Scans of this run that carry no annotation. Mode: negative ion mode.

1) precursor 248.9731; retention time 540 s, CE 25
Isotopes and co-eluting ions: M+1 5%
248.9193 0.7
248.9731 100.0
249.0160 0.6
249.0266 0.8

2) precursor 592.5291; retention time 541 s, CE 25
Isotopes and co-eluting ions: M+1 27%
75.3287 12.5
80.7603 13.3
84.6081 12.1
97.4783 100.0
129.1508 15.3
188.5042 12.4
194.0148 13.1

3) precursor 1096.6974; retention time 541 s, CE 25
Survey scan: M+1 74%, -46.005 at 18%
89.0223 32.2
101.0227 37.8
113.0224 35.5
120.0986 23.2
143.0342 42.9
161.0436 56.5
179.0550 57.5
203.9945 24.3
221.0653 36.9
314.0112 27.8
536.1127 25.9
581.0878 43.3
581.1707 37.6
726.5893 30.1
818.0637 25.3
1050.6866 100.0

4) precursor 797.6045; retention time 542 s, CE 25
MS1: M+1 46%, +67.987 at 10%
81.9552 2.5
168.0427 2.2
241.2171 32.6
287.2867 2.2
288.2926 100.0
466.2936 5.0
737.5827 34.1

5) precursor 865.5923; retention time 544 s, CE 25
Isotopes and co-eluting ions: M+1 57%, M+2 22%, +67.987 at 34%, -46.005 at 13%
112.9843 100.0
241.0106 2.2

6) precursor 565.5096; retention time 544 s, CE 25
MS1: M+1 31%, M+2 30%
97.4794 100.0
107.4361 20.1
185.3011 19.5
220.9848 18.5
237.5211 19.6
505.9535 20.4

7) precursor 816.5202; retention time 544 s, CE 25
84.0631 3.3
168.0420 4.3
253.2169 5.5
267.2329 85.6
279.2330 2.2
281.2486 100.0
283.2429 5.9
293.2495 3.9
295.2641 2.5
303.2335 2.6
327.2328 13.0
438.2997 3.7
492.3062 3.7
506.3240 4.0
748.5270 9.2
756.5541 50.9

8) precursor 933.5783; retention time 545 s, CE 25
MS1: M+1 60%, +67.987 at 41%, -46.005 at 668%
112.9844 100.0
133.9780 3.8
251.9486 3.6
581.0540 5.2
581.1368 8.7
884.4020 3.9

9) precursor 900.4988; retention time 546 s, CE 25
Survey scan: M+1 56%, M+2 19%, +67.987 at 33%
112.9841 20.5
160.1995 6.0
161.8554 6.9
167.2105 6.4
257.2270 11.4
283.2640 45.4
301.2169 100.0
332.7942 6.6
349.8372 7.3
480.3068 18.7
501.4789 6.4
649.6474 7.1
764.5231 75.4

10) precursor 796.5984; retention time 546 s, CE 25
101.9749 3.2
172.8697 3.4
210.9968 3.0
241.2170 32.9
287.2864 100.0
305.2464 4.1
312.0988 3.2
405.2788 7.7
423.2890 4.2
466.2936 7.5
540.0273 4.0
677.3843 3.8
736.5784 32.8

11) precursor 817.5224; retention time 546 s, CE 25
78.9569 2.9
168.0420 4.7
253.2160 4.0
254.2196 3.4
255.2318 3.5
267.2038 3.0
267.2330 77.5
268.2362 50.0
270.2487 2.4
279.2318 5.9
281.2486 100.0
281.2801 4.2
282.2520 61.7
283.2436 3.8
284.2459 4.9
293.2481 6.7
294.2511 3.4
303.2324 3.3
327.2331 12.1
328.2386 10.6
356.2700 3.4
438.3012 2.8
492.3097 4.1
493.3098 3.6
507.3238 3.5
679.4301 2.7
749.5291 16.8
757.5587 64.6

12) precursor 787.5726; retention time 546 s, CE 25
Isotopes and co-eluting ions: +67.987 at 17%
78.9571 12.6
97.0382 11.6
130.1356 10.2
138.0097 8.9
152.9953 20.1
215.2101 10.2
241.2170 26.6
279.2337 62.7
280.2365 68.4
281.2484 22.4
283.2634 11.5
288.2928 100.0
334.3066 10.2
441.2946 10.7
516.8643 10.9
581.0167 10.0
581.1040 21.9
700.5010 18.2
727.5497 50.1
737.5807 44.8

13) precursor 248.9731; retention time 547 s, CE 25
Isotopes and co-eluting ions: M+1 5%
112.9845 0.7
248.9731 100.0

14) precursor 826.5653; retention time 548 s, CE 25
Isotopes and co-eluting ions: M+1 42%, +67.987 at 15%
112.9844 100.0
135.8535 10.1
303.2349 20.8
436.1559 10.4
706.1984 12.8

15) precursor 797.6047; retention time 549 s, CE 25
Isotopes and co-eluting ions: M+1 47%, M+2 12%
81.9552 2.5
168.0422 2.0
241.2170 33.7
287.2865 2.4
288.2926 100.0
466.2939 5.1
737.5828 36.8

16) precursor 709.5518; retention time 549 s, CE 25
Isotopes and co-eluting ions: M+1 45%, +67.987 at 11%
140.0107 2.8
241.2170 33.5
288.2925 100.0
438.2625 4.5
709.5514 17.5

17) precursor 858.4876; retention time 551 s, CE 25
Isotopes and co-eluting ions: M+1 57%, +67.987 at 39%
112.9842 11.2
189.9738 2.2
259.2434 6.2
303.2330 100.0
436.2824 14.7
722.5127 70.7
790.4998 7.5

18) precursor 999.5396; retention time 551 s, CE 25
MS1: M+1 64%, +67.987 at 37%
241.0118 22.1
281.2482 23.7
283.2642 18.3
330.0885 8.1
419.2538 12.4
495.5253 7.9
581.1006 16.7
581.1818 15.0
581.3156 11.0
756.2235 7.7
863.5635 100.0

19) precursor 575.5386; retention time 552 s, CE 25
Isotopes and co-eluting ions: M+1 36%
121.8374 80.7
192.1511 100.0
357.6864 79.6
558.2322 81.1

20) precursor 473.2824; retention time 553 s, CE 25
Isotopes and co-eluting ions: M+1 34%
96.0014 2.5
116.1072 2.4
230.0433 2.9
436.2102 2.9
473.2821 100.0

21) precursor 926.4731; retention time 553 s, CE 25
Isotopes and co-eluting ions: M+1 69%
112.9845 29.3
263.2810 5.9
303.2336 100.0
316.9328 5.6
436.2838 13.5
722.5119 57.2
790.4995 8.9

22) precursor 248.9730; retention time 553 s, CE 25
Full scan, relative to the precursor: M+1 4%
248.9192 0.8
248.9731 100.0
249.0265 0.7

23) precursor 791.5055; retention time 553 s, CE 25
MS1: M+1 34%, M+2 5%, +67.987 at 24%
140.0107 4.0
196.0385 2.4
241.2152 2.4
255.2321 4.4
256.2357 2.1
259.2424 8.2
260.2459 5.9
267.2326 7.7
268.2354 4.1
281.2462 2.1
303.2330 100.0
303.2684 3.5
304.2010 2.7
304.2364 88.9
304.2721 2.6
418.2721 5.5
419.2762 4.4
436.2828 10.4
437.2860 13.0
668.4313 2.3
723.5163 59.1
731.5432 6.3

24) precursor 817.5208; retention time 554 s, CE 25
99.9086 5.7
168.0426 9.8
255.2325 13.1
256.2362 6.8
267.2324 34.8
268.2364 38.0
269.2484 9.5
269.3284 5.3
270.2496 7.5
279.2327 37.7
280.2357 18.4
281.2485 64.6
282.2510 36.2
285.2586 7.8
293.2484 6.5
303.2322 40.6
304.2360 38.5
329.2483 100.0
330.2513 91.5
385.1105 6.7
436.2868 11.5
437.2857 9.1
463.3026 7.5
520.4368 5.8
749.5311 89.4
757.5605 59.5

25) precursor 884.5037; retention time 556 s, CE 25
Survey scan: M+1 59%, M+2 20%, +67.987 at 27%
112.9844 27.0
285.2588 6.4
303.2328 48.8
314.8322 4.1
319.8266 3.4
329.2488 92.8
419.7759 3.9
429.7239 3.7
436.2837 14.2
458.2642 4.6
462.2968 5.1
565.6505 4.3
748.5283 100.0
816.5129 6.4
838.4859 5.9

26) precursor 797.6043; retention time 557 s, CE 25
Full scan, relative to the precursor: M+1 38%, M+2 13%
81.9554 2.7
168.0426 2.4
241.2171 33.5
267.2332 2.5
281.2484 2.0
288.2926 100.0
288.3258 2.1
466.2927 5.5
737.5814 38.7

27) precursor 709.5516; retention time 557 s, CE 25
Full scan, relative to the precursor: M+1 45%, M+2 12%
241.2174 30.4
288.2925 100.0
438.2622 5.1
709.5496 17.1

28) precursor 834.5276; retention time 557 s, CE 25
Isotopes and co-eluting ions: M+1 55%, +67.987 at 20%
136.9589 5.1
138.1392 4.3
140.0110 6.1
141.1279 4.3
253.2174 8.4
281.2484 35.7
283.2640 12.0
303.2332 7.4
305.2486 100.0
329.2482 7.5
330.2496 6.4
419.2532 6.1
560.7688 5.8
766.5344 24.2

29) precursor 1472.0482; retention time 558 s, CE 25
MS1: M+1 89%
303.2326 100.0
314.2129 8.5
329.2499 33.0
436.2837 12.9
573.6536 8.4
581.1069 11.5
581.1796 12.1
622.2433 8.6
722.5108 25.9
734.4402 8.5
748.5275 37.9
1121.8445 9.1

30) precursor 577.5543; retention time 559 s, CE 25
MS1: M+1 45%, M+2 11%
87.8222 29.3
97.4752 100.0
97.4819 53.3
230.6971 31.0
423.7544 31.4
451.6740 36.2
531.5481 98.3

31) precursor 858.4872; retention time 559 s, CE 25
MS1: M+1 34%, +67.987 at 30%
88.8839 6.3
112.9841 30.0
155.9521 6.6
164.1250 6.9
169.8405 6.8
303.2328 100.0
303.2645 10.3
418.2729 8.0
436.2810 12.1
516.8314 7.4
520.3486 7.5
522.7209 7.5
527.2574 10.4
611.5868 7.3
722.5122 41.8

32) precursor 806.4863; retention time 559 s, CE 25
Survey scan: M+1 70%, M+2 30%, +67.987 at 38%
255.2334 84.0
256.2363 66.9
257.2406 18.1
281.2480 54.4
282.2524 52.9
283.2563 19.1
303.2332 100.0
329.2487 55.0
331.2605 12.2
352.7968 11.4
436.2829 14.8
460.0391 11.9
746.5606 73.8
748.5294 37.3

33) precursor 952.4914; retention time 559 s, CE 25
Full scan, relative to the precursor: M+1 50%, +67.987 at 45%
112.9846 100.0
128.1461 15.6
129.8946 18.0
303.2330 84.5
329.2478 48.4
532.7592 14.1
581.0591 35.8
581.1423 35.0
741.1114 15.6
748.5331 92.6

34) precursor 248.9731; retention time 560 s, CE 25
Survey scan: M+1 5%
248.9193 0.7
248.9731 100.0
249.0157 0.7
249.0267 0.7

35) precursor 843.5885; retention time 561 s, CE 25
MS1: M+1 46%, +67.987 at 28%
112.9843 100.0
149.1898 7.8
170.2172 7.6
171.9639 7.4
230.2267 9.8
275.8918 7.7
279.2329 21.0
280.2346 13.9
281.2481 25.4
282.2527 11.7
293.2466 10.7
294.2526 15.0
329.2491 41.3
330.2520 38.6
462.2945 9.1
649.9045 8.4
715.5727 16.3
742.4527 9.4
775.5442 19.3
783.5699 23.9

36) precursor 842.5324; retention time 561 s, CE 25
230.2829 5.2
255.2327 9.9
279.2331 39.5
281.2493 35.5
293.2481 25.8
295.2639 17.2
305.2508 9.0
329.2487 100.0
435.3718 6.2
444.2889 7.3
462.2971 10.9
581.1169 11.0
745.9595 5.6
774.5436 38.2
782.5770 29.6

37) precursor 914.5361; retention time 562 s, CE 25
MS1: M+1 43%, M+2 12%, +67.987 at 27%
91.9392 2.1
105.9335 2.1
112.9844 100.0
146.0537 2.4
180.9727 5.6
242.2807 2.9
277.1479 2.2
691.3390 2.4

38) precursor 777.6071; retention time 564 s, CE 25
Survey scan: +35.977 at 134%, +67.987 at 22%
131.9713 16.2
179.8957 14.2
249.0029 18.0
253.2180 18.0
255.2324 38.3
330.2508 21.2
333.3944 18.0
384.7011 14.4
486.0487 15.6
486.2980 14.7
581.0032 27.3
581.0844 31.1
717.5850 100.0

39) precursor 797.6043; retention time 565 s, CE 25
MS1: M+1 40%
81.9548 2.6
168.0423 2.3
230.1342 2.1
241.2167 30.4
255.2326 8.8
256.2356 6.0
281.2488 8.9
282.2521 8.1
282.8508 2.6
288.2925 100.0
375.9130 2.3
466.2948 5.2
737.5822 38.3
745.5559 4.3

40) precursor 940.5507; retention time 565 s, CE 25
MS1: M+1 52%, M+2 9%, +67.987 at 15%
112.9843 100.0
159.8231 2.0
180.9728 5.5

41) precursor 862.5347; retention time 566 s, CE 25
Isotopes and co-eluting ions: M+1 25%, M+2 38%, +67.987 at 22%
101.9056 8.3
102.9554 100.0
204.0627 8.1
370.0541 8.2
503.4574 8.8
714.9635 9.5

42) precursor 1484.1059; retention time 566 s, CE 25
195.9775 11.5
223.7943 10.5
234.7889 9.9
303.2329 100.0
304.2359 39.4
438.2953 9.8
581.0244 14.6
724.5273 29.0
725.5323 30.3
810.3271 10.5
977.1113 10.7

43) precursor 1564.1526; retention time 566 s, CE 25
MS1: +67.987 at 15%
82.7299 6.1
97.4769 2.7
255.2327 55.0
281.2485 100.0
480.3094 5.7
744.5547 90.0
804.5801 4.2

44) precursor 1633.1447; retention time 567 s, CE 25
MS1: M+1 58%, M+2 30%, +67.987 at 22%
78.8550 2.4
79.0403 2.4
84.3808 2.7
97.4748 6.0
97.4816 6.4
112.9843 100.0
113.9873 3.1
119.3123 2.4
130.7049 2.2
132.6857 2.3
137.8357 2.7
147.9165 2.5
213.4603 2.5
281.2479 7.4
442.8113 2.7
452.1638 3.3
744.5482 3.0
745.5577 3.5
868.8447 2.9

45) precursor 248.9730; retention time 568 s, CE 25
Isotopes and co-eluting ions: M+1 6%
248.9191 0.8
248.9731 100.0
249.0157 0.7
249.0266 0.7

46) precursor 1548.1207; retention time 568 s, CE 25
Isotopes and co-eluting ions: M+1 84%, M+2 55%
77.9472 7.0
78.9567 15.2
87.6175 6.0
97.4778 8.3
135.8864 4.4
152.9947 45.4
195.4093 5.3
241.0468 4.7
281.2475 44.3
283.2643 100.0
417.2413 21.4
419.2568 75.4
437.2677 29.1
701.5131 99.4
788.5439 71.3

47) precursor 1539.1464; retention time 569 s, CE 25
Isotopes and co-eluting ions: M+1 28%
86.0199 14.7
97.4803 79.2
182.0040 17.1
236.4908 19.1
255.2327 100.0
256.2350 17.6
281.2479 55.2
718.5424 31.3

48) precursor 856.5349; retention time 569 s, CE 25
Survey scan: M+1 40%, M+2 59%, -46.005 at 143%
78.9567 30.8
96.9587 77.7
96.9681 100.0
112.9844 13.2
214.8534 10.1
264.2049 11.2
283.2635 14.0
284.2679 17.2
303.2318 34.1
304.2345 58.4
305.2406 12.9
445.4955 10.3
566.2271 11.1
581.1041 13.2
595.1601 9.9
643.3329 10.3
796.5764 37.5
797.2963 11.1
810.5281 18.7

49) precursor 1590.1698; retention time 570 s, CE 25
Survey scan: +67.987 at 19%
97.4765 8.1
168.0421 2.9
230.2403 2.5
255.2328 21.6
256.2364 4.0
281.2486 100.0
282.2521 26.3
506.3242 2.2
744.5537 17.8
745.5557 15.7
770.5677 22.6
771.5713 16.3

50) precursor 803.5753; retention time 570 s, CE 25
255.2329 29.8
281.2485 100.0
282.2507 25.5
284.2675 41.9
536.2118 29.2
702.5141 41.7

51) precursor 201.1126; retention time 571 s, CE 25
75.0067 10.7
97.0274 12.2
139.1116 48.3
148.1174 6.3
157.0857 12.9
158.8922 10.1
183.0658 10.3
183.1017 27.5
201.1127 100.0

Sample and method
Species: Homo sapiens
Acquired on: Thermo Q Exactive Orbitrap
Method: negative ion mode
Material: renal cancer cells
Extract: methanol-chloroform lipid extraction
Medium: DMEM with 10% fetal bovine serum
Genotype: STBD1 knockdown (shSTBD1)
Strain: RCC4
Title: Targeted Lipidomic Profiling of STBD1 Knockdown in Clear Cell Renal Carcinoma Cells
